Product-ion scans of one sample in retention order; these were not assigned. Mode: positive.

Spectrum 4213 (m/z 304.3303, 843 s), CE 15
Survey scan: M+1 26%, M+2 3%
{"peak_list": [[58.0690,3],[68.8895,2],[73.0337,3],[91.0619,17],[103.0639,9],[119.0592,3],[119.1193,6],[130.0799,3],[142.9756,7],[154.9861,27],[156.0693,4],[173.1506,4],[182.9406,8],[184.0078,3],[202.1436,4],[207.1350,6],[212.2581,60],[213.2610,7],[213.7478,2],[217.0938,17],[228.1147,3],[229.0711,3],[260.1636,3],[263.2617,5],[273.1978,3],[289.3090,3],[294.9476,3],[304.3302,100]]}

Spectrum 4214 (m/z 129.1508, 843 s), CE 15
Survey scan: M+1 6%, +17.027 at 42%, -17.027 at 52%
{"peak_list": [[60.6600,100],[64.8308,12],[95.2030,7],[122.1332,22],[123.0302,8]]}

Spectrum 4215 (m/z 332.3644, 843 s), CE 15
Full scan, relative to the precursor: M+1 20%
{"peak_list": [[65.0443,1],[75.0701,1],[91.0622,17],[92.0656,2],[182.9415,2],[240.2927,41],[241.2978,3],[242.3004,1],[277.1025,1],[314.2785,1],[332.3648,100]]}

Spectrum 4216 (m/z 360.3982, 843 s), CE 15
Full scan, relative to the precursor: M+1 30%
{"peak_list": [[77.0445,3],[81.0769,3],[83.0689,1],[91.0623,10],[92.0633,1],[109.1111,3],[119.0754,4],[135.0908,1],[165.1257,1],[173.0687,2],[196.9117,1],[225.2088,1],[226.2351,2],[227.1649,1],[246.2492,2],[268.3268,42],[269.3287,17],[270.2723,2],[271.2043,3],[274.1604,1],[282.8409,1],[297.9513,5],[302.1591,3],[303.1685,2],[317.2592,3],[322.8453,1],[327.9995,1],[345.0549,3],[345.3665,1],[349.1707,1],[352.2248,4],[360.3982,100]]}

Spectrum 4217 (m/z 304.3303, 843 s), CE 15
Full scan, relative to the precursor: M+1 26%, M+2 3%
{"peak_list": [[55.0579,3],[86.1044,3],[91.0626,25],[92.0651,12],[105.0789,4],[116.0278,5],[155.1059,3],[201.1227,5],[212.2592,100],[213.2623,27],[223.1304,4],[229.1747,5],[229.8658,4],[233.1677,5],[236.8192,5],[239.9439,3],[259.1786,4],[271.1534,5],[285.1654,4],[285.7573,6],[286.9631,2],[304.3300,100]]}

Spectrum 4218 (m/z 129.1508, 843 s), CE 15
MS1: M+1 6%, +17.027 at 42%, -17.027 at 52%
{"peak_list": [[86.7972,100],[87.0103,70],[102.6840,63],[112.1206,97],[112.1256,98]]}

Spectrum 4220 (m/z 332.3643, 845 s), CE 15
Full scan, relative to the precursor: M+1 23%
{"peak_list": [[58.0705,2],[91.0623,15],[91.0650,5],[92.0659,1],[113.1274,1],[240.2917,47],[241.2937,11],[257.0869,1],[280.9006,1],[332.3633,100]]}

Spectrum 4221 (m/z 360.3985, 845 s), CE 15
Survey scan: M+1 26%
{"peak_list": [[91.0611,8],[91.0653,3],[92.0656,1],[105.0789,1],[142.1560,4],[186.0567,3],[226.2396,2],[229.1150,3],[229.8750,3],[242.9530,2],[254.2693,4],[263.2187,1],[268.3264,42],[269.3297,8],[299.2159,2],[313.0085,1],[313.2872,2],[316.1501,3],[349.0297,1],[360.3976,100]]}

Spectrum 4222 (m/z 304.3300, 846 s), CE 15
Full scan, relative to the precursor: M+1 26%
{"peak_list": [[77.8784,2],[91.0627,37],[92.0655,9],[95.0759,5],[117.0816,2],[119.0930,2],[121.0882,3],[135.1174,3],[137.0732,6],[150.1026,9],[156.9761,3],[165.1446,4],[188.1218,3],[189.1231,4],[201.0870,4],[212.2212,3],[212.2576,44],[213.2660,4],[213.7772,3],[216.1596,5],[218.9397,3],[226.9535,3],[243.8864,2],[247.1478,3],[248.1460,5],[261.0095,3],[276.2775,4],[287.0317,3],[289.2253,2],[304.3300,100]]}

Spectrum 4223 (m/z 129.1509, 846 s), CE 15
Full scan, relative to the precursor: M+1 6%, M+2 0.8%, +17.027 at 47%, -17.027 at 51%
{"peak_list": [[84.0898,100]]}

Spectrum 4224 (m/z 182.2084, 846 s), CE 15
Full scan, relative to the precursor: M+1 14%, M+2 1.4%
{"peak_list": [[100.9802,35],[105.0770,75],[180.1042,30],[182.2085,100]]}

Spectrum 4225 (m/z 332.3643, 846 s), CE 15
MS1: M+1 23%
{"peak_list": [[91.0625,26],[92.0659,2],[240.2923,50],[241.2953,13],[242.3012,2],[278.0248,1],[298.9201,1],[332.3643,100]]}

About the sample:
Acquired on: Waters SYNAPT G2-S
